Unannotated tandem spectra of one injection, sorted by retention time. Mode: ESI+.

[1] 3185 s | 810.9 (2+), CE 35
strong (>30%): 680.1 736.4 737.1
medium (5-30%): 666.2 681.0 722.5 723.2 727.7 788.1 793.3 994.5 1065.4 1066.5 1164.6 1165.6 1166.8 1221.6 1222.6

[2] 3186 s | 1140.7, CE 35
strong (>30%): 1081.7 1082.7 1121.7
medium (5-30%): 1083.7 1084.6 1122.7 1123.7
weak (<5%): 914.5 1010.6 1011.6 1053.8 1054.7 1111.8 1112.7 1124.6

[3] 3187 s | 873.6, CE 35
strong (>30%): 533.3 593.4 594.4
medium (5-30%): 534.4 535.4 592.5 595.4
weak (<5%): 561.3 562.4

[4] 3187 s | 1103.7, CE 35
strong (>30%): 665.4 666.4 1043.5
medium (5-30%): 339.1 485.4 486.3 607.4 647.4 648.4 667.4 891.5 892.4 893.6 1044.5 1045.6 1083.6 1084.8 1085.7

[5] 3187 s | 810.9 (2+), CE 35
strong (>30%): 680.1 736.6
medium (5-30%): 665.9 666.6 681.2 722.6 727.8 737.5 788.2 789.1 793.7 994.6 1065.5 1164.7 1165.6 1166.8 1221.6 1222.6

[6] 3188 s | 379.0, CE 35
strong (>30%): 310.0
medium (5-30%): 311.1 312.0

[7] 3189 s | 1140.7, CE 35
strong (>30%): 1081.6 1082.7 1121.7
medium (5-30%): 1083.7 1122.7 1123.7
weak (<5%): 914.6 915.6 1010.6 1011.7 1053.6 1054.5 1055.7 1080.2 1084.8 1111.7 1112.6 1124.7

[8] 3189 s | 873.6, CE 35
strong (>30%): 533.4 593.4 594.4
medium (5-30%): 534.4 592.4 595.4
weak (<5%): 535.4 561.3 596.4

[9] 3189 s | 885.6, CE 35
strong (>30%): 547.3 607.3
medium (5-30%): 548.3 608.4 857.6
weak (<5%): 575.3 576.5 579.4 825.7 826.7 827.7 858.6

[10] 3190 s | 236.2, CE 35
strong (>30%): 86.1
medium (5-30%): 87.1

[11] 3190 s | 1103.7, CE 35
strong (>30%): 665.3 666.4 1043.5
medium (5-30%): 485.4 486.3 607.3 608.4 647.4 648.4 667.4 892.5 893.5 1044.5 1045.5 1083.6 1084.7 1085.6
weak (<5%): 891.5

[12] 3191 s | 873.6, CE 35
strong (>30%): 533.4 593.4 594.4
medium (5-30%): 534.4 535.4 592.4 595.4
weak (<5%): 561.5 596.4

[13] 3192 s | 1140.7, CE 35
strong (>30%): 1081.6 1082.7 1121.6
medium (5-30%): 1083.7 1084.8 1122.7 1123.7
weak (<5%): 879.4 914.5 915.7 1010.6 1011.7 1053.7 1054.8 1111.6 1112.8 1124.8

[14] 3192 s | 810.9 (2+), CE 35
strong (>30%): 679.8 680.5 736.7 737.5
medium (5-30%): 666.2 722.6 727.5 787.9 788.8 793.4 994.6 1065.5 1164.6 1165.7 1221.7 1222.7
weak (<5%): 308.3 794.2

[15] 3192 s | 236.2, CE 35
strong (>30%): 86.1
medium (5-30%): 87.1

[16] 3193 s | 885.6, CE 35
strong (>30%): 547.3 607.3
medium (5-30%): 548.3 579.3 606.5 608.3 857.6 858.8
weak (<5%): 487.3 575.4 580.6 825.6 826.6 854.6

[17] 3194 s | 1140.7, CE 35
strong (>30%): 1081.6 1082.7 1121.6
medium (5-30%): 1010.5 1083.7 1084.7 1122.6 1123.7
weak (<5%): 879.5 914.5 1011.7 1053.6 1054.7 1111.7 1112.7 1124.8

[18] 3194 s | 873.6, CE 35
strong (>30%): 533.4 593.4 594.3
medium (5-30%): 534.4 535.4 592.5 595.3
weak (<5%): 561.5 596.3 811.6

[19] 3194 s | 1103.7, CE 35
strong (>30%): 665.3 666.4
medium (5-30%): 339.2 485.4 486.3 607.3 608.3 647.4 648.3 667.3 892.5 893.4 1043.4 1044.5 1045.7 1083.6 1084.7 1085.8

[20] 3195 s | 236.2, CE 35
strong (>30%): 86.0
medium (5-30%): 87.1

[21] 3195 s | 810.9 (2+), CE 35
strong (>30%): 680.0 736.5 737.3
medium (5-30%): 666.1 681.0 722.7 723.5 727.8 738.1 788.1 792.9 793.7 994.5 1065.6 1164.7 1165.6 1221.7 1222.7

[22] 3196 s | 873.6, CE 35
strong (>30%): 533.3 593.3 594.4
medium (5-30%): 534.4 592.3 595.4
weak (<5%): 535.3 561.4

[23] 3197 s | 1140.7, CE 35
strong (>30%): 1081.6 1082.7 1121.6
medium (5-30%): 1083.6 1122.7 1123.7
weak (<5%): 879.5 914.4 1010.6 1011.6 1012.6 1053.7 1054.7 1077.5 1084.8 1111.6 1112.7 1124.7

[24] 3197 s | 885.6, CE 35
strong (>30%): 547.3 607.3
medium (5-30%): 548.5 579.4 608.4 857.5 858.7
weak (<5%): 575.4 576.4 580.5 605.4 825.7 826.6 853.8

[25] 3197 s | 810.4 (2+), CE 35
strong (>30%): 679.8 680.6 736.6
medium (5-30%): 665.9 666.6 722.6 728.1 737.6 788.0 788.7 793.2 794.0 994.7 1164.6 1165.7 1221.7 1222.8
weak (<5%): 723.5

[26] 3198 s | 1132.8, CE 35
strong (>30%): 1101.5
weak (<5%): 665.4 892.6 1043.5 1083.6 1102.4

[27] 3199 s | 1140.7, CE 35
strong (>30%): 1081.6 1082.7 1121.7
medium (5-30%): 1083.7 1084.8 1122.7 1123.7
weak (<5%): 879.6 1010.6 1011.6 1012.7 1053.6 1054.7 1055.7 1093.8 1111.7 1112.7 1124.8

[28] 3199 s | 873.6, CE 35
strong (>30%): 533.3 593.4 594.4
medium (5-30%): 534.4 592.5 595.4
weak (<5%): 535.4 561.4 596.5

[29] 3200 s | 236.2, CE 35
strong (>30%): 86.1
medium (5-30%): 87.1

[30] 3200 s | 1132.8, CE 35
strong (>30%): 1101.5
weak (<5%): 573.6 665.3 892.2 1043.6 1102.6

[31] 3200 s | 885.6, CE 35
strong (>30%): 547.3 607.3
medium (5-30%): 548.3 579.4 608.4 857.6 858.7
weak (<5%): 519.2 575.4 576.5 580.5 605.5 825.6 827.7 865.9

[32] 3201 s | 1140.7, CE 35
strong (>30%): 1081.6 1082.7 1121.6
medium (5-30%): 1083.7 1084.7 1122.7 1123.7
weak (<5%): 880.7 914.6 1010.6 1011.6 1053.8 1054.6 1111.6 1124.7

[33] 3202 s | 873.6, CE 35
strong (>30%): 533.4 593.4 594.3
medium (5-30%): 534.4 592.5 595.3
weak (<5%): 535.4 561.6 596.5

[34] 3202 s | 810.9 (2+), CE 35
strong (>30%): 680.2 736.4 737.1 788.2 1164.6
medium (5-30%): 666.1 681.0 722.4 723.1 728.1 793.0 793.8 994.5 1065.6 1066.6 1165.7 1221.6 1222.6

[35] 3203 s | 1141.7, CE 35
strong (>30%): 1081.7 1082.7 1121.7
medium (5-30%): 1083.7 1084.7 1122.7 1123.7
weak (<5%): 879.7 897.7 914.5 1010.6 1011.6 1053.6 1054.6 1055.9 1111.7 1112.8 1124.7

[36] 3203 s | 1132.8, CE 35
strong (>30%): 1101.5
weak (<5%): 665.5 804.6 811.3 892.4 1043.5 1083.8 1102.6

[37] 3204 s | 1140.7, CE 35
strong (>30%): 1081.6 1082.7 1121.7
medium (5-30%): 1010.6 1083.6 1084.8 1111.7 1122.7 1123.7
weak (<5%): 965.5 1011.7 1053.2 1054.2 1054.9 1055.8 1094.1 1112.9 1124.8

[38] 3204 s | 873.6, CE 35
strong (>30%): 533.4 593.4 594.4
medium (5-30%): 534.3 592.3 595.4
weak (<5%): 535.4 561.5 596.6

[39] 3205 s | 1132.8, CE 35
strong (>30%): 1101.4
weak (<5%): 665.4 892.5 1043.5 1083.6 1102.7

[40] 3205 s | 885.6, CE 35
strong (>30%): 547.3 607.3
medium (5-30%): 548.5 579.5 608.4 857.6 858.7
weak (<5%): 575.2 605.6 825.6 826.7

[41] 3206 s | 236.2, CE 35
strong (>30%): 86.1
medium (5-30%): 87.1

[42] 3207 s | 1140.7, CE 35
strong (>30%): 1081.6 1082.7 1121.7
medium (5-30%): 1083.7 1084.7 1122.7 1123.7
weak (<5%): 879.7 914.6 965.6 1010.5 1011.6 1012.8 1053.6 1054.7 1111.7 1112.7 1124.6

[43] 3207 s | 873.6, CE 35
strong (>30%): 533.4 593.4 594.4
medium (5-30%): 534.4 592.5 595.4
weak (<5%): 535.4 561.3 562.3 596.4

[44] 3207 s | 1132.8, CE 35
strong (>30%): 1101.4
medium (5-30%): 1102.5
weak (<5%): 665.3 810.8 892.5 1043.5 1083.7

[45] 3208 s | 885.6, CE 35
strong (>30%): 547.3 607.4 608.5
medium (5-30%): 548.3 606.3 857.6 858.7
weak (<5%): 575.1 576.4 579.4 580.2 825.7 827.0

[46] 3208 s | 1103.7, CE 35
strong (>30%): 665.4 666.3 1043.5
medium (5-30%): 339.3 485.4 486.4 487.3 607.3 647.3 648.4 667.3 892.3 893.3 1044.5 1045.5 1083.7 1084.6 1085.6

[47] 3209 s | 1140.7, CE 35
strong (>30%): 1081.6 1082.7 1121.6
medium (5-30%): 1083.6 1122.7 1123.6
weak (<5%): 879.6 880.6 914.5 1010.6 1011.6 1053.7 1054.7 1055.7 1084.7 1111.5 1124.7

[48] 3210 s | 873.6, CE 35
strong (>30%): 533.4 593.4 594.3
medium (5-30%): 534.4 592.5 595.4
weak (<5%): 535.5 561.5 596.4

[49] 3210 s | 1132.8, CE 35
strong (>30%): 1101.5
weak (<5%): 665.3 810.9 892.6 1043.4 1083.7 1102.6

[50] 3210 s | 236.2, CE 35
strong (>30%): 86.1
medium (5-30%): 87.1

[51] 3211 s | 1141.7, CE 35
strong (>30%): 1081.6 1082.7 1121.6
medium (5-30%): 1083.6 1084.7 1122.6 1123.7
weak (<5%): 879.6 914.6 915.6 1010.6 1011.5 1012.8 1053.7 1054.6 1085.7 1112.7 1124.8

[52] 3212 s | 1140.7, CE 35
strong (>30%): 1081.6 1082.7 1121.6
medium (5-30%): 1083.6 1084.7 1122.7 1123.8
weak (<5%): 879.5 914.6 1010.7 1011.7 1053.5 1054.6 1055.6 1079.7 1111.6 1112.6 1124.8

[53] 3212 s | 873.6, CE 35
strong (>30%): 533.4 593.4 594.3
medium (5-30%): 534.4 592.5 595.3
weak (<5%): 535.4 561.4

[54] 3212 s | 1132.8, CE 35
strong (>30%): 1101.5
weak (<5%): 665.1 892.4 1043.5 1083.7 1102.5

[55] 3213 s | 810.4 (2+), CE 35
strong (>30%): 680.1 736.3 737.1
medium (5-30%): 666.2 681.1 722.7 723.6 727.7 738.0 788.2 794.2 994.5 1065.5 1066.5 1164.5 1165.6 1221.6 1222.7

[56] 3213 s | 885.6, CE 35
strong (>30%): 547.3 607.4 608.5
medium (5-30%): 548.4 579.4 606.7 857.7 858.7
weak (<5%): 519.3 533.2 575.4 576.4 580.4 605.1 825.6 826.7 827.6

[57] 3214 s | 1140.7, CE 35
strong (>30%): 1081.6 1082.7 1121.7
medium (5-30%): 1083.7 1084.8 1122.7 1123.6
weak (<5%): 879.6 964.5 1010.5 1011.7 1012.6 1053.7 1055.7 1111.7 1112.8 1124.7

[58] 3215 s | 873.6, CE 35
strong (>30%): 533.4 593.4 594.4
medium (5-30%): 534.4 592.3 595.4
weak (<5%): 535.3 561.4

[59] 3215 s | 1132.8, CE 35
strong (>30%): 1101.4
weak (<5%): 665.6 859.5 892.3 1043.2 1043.8 1083.9 1102.6

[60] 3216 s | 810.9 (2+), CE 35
strong (>30%): 680.1 736.7
medium (5-30%): 666.0 680.9 722.7 727.7 737.6 788.1 788.9 793.2 1065.6 1164.6 1165.6 1221.7 1222.6
weak (<5%): 308.3 994.6 1166.7

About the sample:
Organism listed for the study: Glycine max
Mass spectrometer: LTQ-FT (Thermo Fisher Scientific)
Sample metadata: tissue: green seed; cultivar: Kamogawashichiri; organism: Glycine max
Project: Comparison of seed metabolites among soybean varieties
